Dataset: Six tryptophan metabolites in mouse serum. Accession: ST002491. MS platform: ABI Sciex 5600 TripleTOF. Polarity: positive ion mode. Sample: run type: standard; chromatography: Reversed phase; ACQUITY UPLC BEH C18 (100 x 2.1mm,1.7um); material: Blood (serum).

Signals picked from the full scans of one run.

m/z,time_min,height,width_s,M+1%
363.1772,10.30,3.0e2,7,-
332.2155,10.30,2.5e2,7,-
265.1788,10.30,1.9e2,38,-
251.1623,10.30,1.9e2,19,-
309.1307,10.30,1.8e2,24,-
360.2076,10.30,1.7e2,12,-
291.1559,10.30,1.6e2,45,-
396.2604,10.30,1.6e2,17,-
183.1003,10.30,1.3e2,17,-
169.1231,10.30,1.2e2,38,-
307.1546,10.30,1.2e2,21,-
336.1317,10.30,1.1e2,12,-
244.1912,10.34,1.3e3,10,-
266.1729,10.34,1.3e3,10,-
262.2385,10.38,4.0e2,12,-
279.1202,10.42,7.9e1,26,-
416.9867,10.46,1.2e3,10,-
236.1631,10.46,8.3e2,14,19
191.9880,10.46,7.9e2,10,-
526.2935,10.46,4.5e2,57,-
214.1808,10.46,2.7e2,14,-
305.1601,10.46,2.3e2,38,-
395.2637,10.46,1.6e2,33,-
309.1644,10.46,1.2e2,12,-
417.2062,10.46,1.2e2,29,-
453.3061,10.46,1.1e2,31,-
353.2348,10.46,6.4e1,19,-
333.2024,10.49,3.1e2,12,-
128.9689,10.49,2.2e2,93,-
227.1666,10.49,1.8e2,14,-
139.9865,10.49,1.6e2,14,-
262.8575,10.49,1.5e2,24,-
127.9727,10.49,1.5e2,19,-
337.1619,10.49,1.4e2,19,-
330.1591,10.49,1.4e2,29,-
429.2497,10.49,1.4e2,31,-
302.1637,10.49,1.4e2,19,-
197.1538,10.49,1.3e2,26,-
183.0649,10.49,1.2e2,21,-
311.1474,10.49,1.0e2,26,-
